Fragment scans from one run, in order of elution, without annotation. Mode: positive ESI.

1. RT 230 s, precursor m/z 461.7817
{"peak_list": [[73.030, 3], [89.063, 30], [102.071, 5], [105.036, 4], [133.090, 23], [149.065, 3], [166.094, 3], [177.119, 12], [215.030, 4], [233.085, 31], [234.087, 3], [249.119, 3], [249.156, 8], [251.169, 100], [252.173, 11], [283.034, 3], [285.075, 4], [289.103, 3]]}

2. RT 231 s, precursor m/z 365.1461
{"peak_list": [[105.038, 21], [106.039, 9], [107.089, 9], [149.064, 16], [160.996, 13], [179.008, 29], [197.017, 83], [215.029, 100], [216.032, 17], [233.085, 9], [251.133, 35], [267.061, 26], [285.071, 25], [317.038, 9], [349.209, 16], [363.187, 14], [363.225, 8], [365.145, 37]]}

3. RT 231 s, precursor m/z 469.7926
{"peak_list": [[73.031, 18], [80.057, 19], [87.048, 15], [89.063, 100], [90.067, 7], [102.071, 32], [105.037, 7], [124.085, 22], [131.091, 10], [133.089, 85], [146.099, 7], [149.064, 18], [155.107, 8], [177.118, 14], [233.083, 9], [261.115, 15], [283.033, 8], [467.266, 12]]}

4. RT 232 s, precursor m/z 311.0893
{"peak_list": [[92.053, 22], [108.048, 38], [109.051, 2], [110.064, 4], [125.062, 3], [127.054, 4], [141.057, 4], [154.066, 11], [155.073, 8], [156.016, 41], [156.081, 100], [157.019, 2], [157.084, 7], [173.063, 8], [218.029, 7], [230.086, 4], [245.110, 11], [311.090, 17]]}

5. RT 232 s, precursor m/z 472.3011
{"peak_list": [[73.031, 21], [89.062, 91], [102.070, 30], [124.085, 19], [133.090, 100], [149.064, 33], [177.119, 27], [197.018, 18], [215.028, 18], [231.070, 15], [233.083, 33], [261.120, 24], [263.094, 24], [263.133, 15], [283.035, 27], [285.070, 28], [295.056, 16], [469.261, 26]]}

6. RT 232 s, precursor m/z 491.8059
{"peak_list": [[89.063, 85], [102.072, 16], [124.084, 22], [133.090, 100], [144.082, 24], [149.061, 11], [155.106, 14], [177.116, 43], [197.017, 10], [215.027, 22], [221.145, 14], [233.083, 12], [267.060, 22], [281.177, 11], [283.158, 12], [285.071, 26], [303.040, 14], [469.268, 13]]}

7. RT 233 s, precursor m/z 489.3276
{"peak_list": [[87.048, 20], [89.063, 96], [105.038, 14], [133.089, 100], [144.082, 27], [146.098, 14], [149.063, 20], [166.094, 13], [177.118, 68], [179.007, 13], [215.028, 17], [221.144, 15], [233.086, 50], [277.106, 22], [281.139, 19], [281.182, 19], [285.077, 16], [469.262, 27]]}

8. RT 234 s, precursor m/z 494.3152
{"peak_list": [[73.032, 17], [80.058, 22], [87.048, 12], [89.063, 89], [102.072, 24], [124.084, 29], [133.090, 100], [155.103, 12], [177.117, 38], [179.007, 14], [197.019, 9], [215.029, 18], [267.063, 32], [281.018, 9], [285.072, 32], [303.039, 13], [491.275, 18], [491.767, 9]]}

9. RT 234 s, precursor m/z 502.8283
{"peak_list": [[80.058, 9], [87.047, 17], [89.063, 77], [102.071, 25], [124.084, 13], [133.090, 100], [144.082, 10], [146.098, 8], [155.103, 8], [177.116, 42], [215.030, 10], [221.144, 9], [267.060, 13], [277.112, 8], [285.072, 20], [295.057, 12], [313.070, 12], [501.274, 8]]}

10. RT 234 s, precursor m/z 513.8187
{"peak_list": [[87.048, 10], [89.063, 71], [102.072, 16], [124.085, 11], [133.090, 100], [135.121, 17], [144.081, 22], [155.104, 9], [166.096, 15], [177.118, 52], [193.165, 11], [211.175, 9], [221.143, 10], [233.081, 11], [240.118, 7], [277.107, 10], [305.143, 7], [491.279, 9]]}

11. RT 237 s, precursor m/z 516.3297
{"peak_list": [[73.031, 22], [80.057, 18], [87.047, 10], [89.063, 100], [102.072, 24], [109.105, 24], [124.085, 21], [127.042, 9], [133.090, 85], [135.121, 30], [175.154, 17], [177.118, 31], [193.164, 29], [211.175, 34], [233.083, 12], [305.143, 25], [318.179, 29], [513.289, 11]]}

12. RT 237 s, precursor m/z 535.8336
{"peak_list": [[87.047, 7], [89.063, 70], [90.065, 8], [102.072, 14], [124.086, 7], [131.074, 6], [133.090, 100], [134.094, 12], [144.081, 19], [146.100, 9], [155.104, 9], [166.097, 15], [177.118, 51], [188.108, 6], [221.145, 16], [251.086, 6], [277.108, 6], [325.136, 6]]}

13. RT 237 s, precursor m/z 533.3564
{"peak_list": [[87.047, 7], [89.063, 88], [102.071, 21], [103.043, 7], [124.086, 9], [131.073, 6], [133.090, 100], [144.082, 19], [155.103, 11], [166.095, 7], [177.118, 64], [188.109, 7], [221.142, 16], [233.086, 6], [240.119, 7], [277.111, 12], [321.177, 11], [325.136, 8]]}

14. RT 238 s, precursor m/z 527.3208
{"peak_list": [[80.058, 8], [87.047, 11], [89.063, 83], [90.066, 9], [102.071, 18], [103.041, 10], [124.085, 11], [133.090, 100], [134.095, 8], [144.081, 10], [149.064, 11], [177.118, 52], [181.055, 17], [215.031, 10], [221.145, 16], [233.087, 9], [267.062, 9], [283.033, 11]]}

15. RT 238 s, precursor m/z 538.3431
{"peak_list": [[73.031, 15], [80.058, 15], [87.048, 11], [89.063, 86], [102.071, 33], [124.085, 27], [133.090, 100], [144.081, 5], [146.098, 9], [155.105, 11], [177.118, 34], [233.084, 5], [285.073, 5], [325.136, 10], [337.115, 5], [535.303, 21], [535.806, 9], [536.304, 5]]}

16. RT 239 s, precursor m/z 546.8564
{"peak_list": [[80.058, 4], [87.047, 6], [89.063, 47], [102.072, 12], [124.085, 11], [131.074, 4], [133.090, 74], [134.093, 5], [144.082, 7], [155.104, 5], [177.118, 34], [199.133, 3], [221.145, 5], [233.086, 14], [335.192, 4], [337.115, 100], [338.118, 19], [545.302, 7]]}

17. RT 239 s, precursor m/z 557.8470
{"peak_list": [[87.047, 8], [89.063, 66], [102.071, 10], [124.085, 15], [131.074, 8], [133.090, 100], [134.093, 6], [144.082, 31], [146.099, 6], [155.105, 9], [166.096, 17], [175.102, 6], [177.117, 56], [188.109, 9], [199.134, 5], [221.144, 14], [277.104, 9], [283.182, 5]]}

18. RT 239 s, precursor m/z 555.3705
{"peak_list": [[80.059, 8], [87.047, 9], [89.063, 67], [102.071, 13], [124.085, 13], [131.074, 7], [133.090, 100], [134.094, 7], [144.082, 28], [155.106, 9], [166.095, 12], [177.118, 59], [188.111, 6], [221.145, 15], [259.094, 7], [277.104, 11], [357.147, 5], [535.299, 6]]}

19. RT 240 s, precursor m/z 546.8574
{"peak_list": [[89.063, 13], [102.070, 2], [124.083, 5], [133.090, 20], [146.097, 2], [155.105, 2], [163.044, 6], [177.118, 8], [233.085, 16], [233.123, 2], [234.087, 2], [335.190, 3], [337.114, 100], [338.118, 17], [339.122, 4], [544.313, 3], [544.817, 2], [545.310, 2]]}

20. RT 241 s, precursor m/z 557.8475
{"peak_list": [[73.032, 10], [80.058, 9], [87.047, 14], [89.063, 96], [102.070, 25], [124.085, 33], [133.090, 100], [144.082, 12], [146.099, 12], [155.104, 14], [166.096, 7], [175.103, 8], [177.118, 54], [198.191, 10], [221.143, 8], [233.083, 7], [337.115, 8], [349.206, 6]]}

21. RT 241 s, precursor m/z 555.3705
{"peak_list": [[80.056, 11], [89.064, 85], [102.071, 13], [124.084, 17], [133.090, 100], [144.081, 15], [146.099, 10], [149.062, 10], [155.108, 17], [177.118, 32], [198.192, 32], [221.145, 10], [229.082, 13], [247.092, 14], [349.213, 11], [385.202, 14], [553.310, 18], [553.350, 16]]}

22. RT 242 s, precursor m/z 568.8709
{"peak_list": [[87.048, 5], [89.064, 47], [102.071, 17], [124.084, 11], [131.074, 6], [133.090, 100], [144.082, 13], [155.105, 9], [166.098, 6], [175.102, 6], [177.118, 34], [178.121, 5], [181.053, 6], [184.079, 15], [199.132, 6], [221.144, 6], [566.328, 5], [567.320, 15]]}

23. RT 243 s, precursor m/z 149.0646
{"peak_list": [[77.041, 23], [95.053, 34], [105.039, 100], [106.042, 8], [149.065, 12]]}

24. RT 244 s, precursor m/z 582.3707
{"peak_list": [[73.031, 7], [80.059, 12], [87.047, 12], [89.063, 59], [102.071, 16], [117.095, 6], [124.085, 23], [133.090, 100], [146.099, 9], [149.063, 6], [155.105, 13], [166.093, 6], [177.117, 27], [221.145, 9], [267.165, 13], [337.112, 8], [579.336, 14], [579.830, 7]]}

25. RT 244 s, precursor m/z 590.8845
{"peak_list": [[87.047, 10], [89.063, 63], [102.071, 12], [107.053, 8], [124.086, 13], [133.090, 100], [146.099, 7], [155.104, 7], [166.096, 6], [175.102, 6], [177.118, 41], [178.121, 6], [221.145, 9], [307.177, 6], [337.114, 8], [349.195, 6], [365.148, 9], [589.332, 11]]}

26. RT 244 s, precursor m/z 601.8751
{"peak_list": [[80.057, 9], [87.047, 14], [89.063, 77], [102.072, 10], [124.085, 16], [133.091, 100], [134.093, 10], [144.082, 47], [146.099, 9], [155.104, 12], [166.097, 18], [177.118, 54], [188.111, 7], [221.144, 13], [265.174, 7], [289.113, 38], [337.113, 15], [407.072, 24]]}

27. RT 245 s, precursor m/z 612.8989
{"peak_list": [[80.059, 7], [87.047, 9], [89.063, 51], [102.072, 12], [107.053, 10], [124.086, 13], [131.075, 8], [133.056, 8], [133.090, 100], [134.093, 5], [144.082, 16], [146.098, 7], [155.104, 15], [166.095, 8], [177.118, 45], [221.145, 7], [283.178, 16], [611.344, 18]]}

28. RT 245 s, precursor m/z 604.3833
{"peak_list": [[73.032, 6], [80.058, 11], [87.047, 12], [89.063, 75], [102.071, 21], [124.085, 28], [133.091, 100], [134.093, 7], [146.099, 13], [155.107, 13], [177.117, 38], [221.146, 6], [289.112, 12], [291.166, 6], [337.115, 6], [365.147, 6], [601.346, 13], [601.852, 6]]}

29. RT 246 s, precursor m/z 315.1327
{"peak_list": [[105.037, 37], [106.040, 3], [149.065, 100], [150.067, 7]]}

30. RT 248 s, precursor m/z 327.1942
{"peak_list": [[93.077, 5], [105.041, 8], [107.091, 6], [109.070, 5], [133.072, 19], [133.105, 5], [135.085, 5], [145.071, 27], [146.074, 5], [149.066, 9], [149.106, 5], [215.031, 7], [221.127, 100], [222.131, 19], [239.138, 11], [257.150, 7], [265.156, 16], [325.216, 7]]}

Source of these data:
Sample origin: Homo sapiens
Mass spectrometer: maXis
Preparation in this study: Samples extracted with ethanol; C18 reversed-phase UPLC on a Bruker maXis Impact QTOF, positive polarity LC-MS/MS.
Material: oral cavity swab
Method: C18 RP-UPLC maXis Impact positive mode
Clinical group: healthy late preterm infant
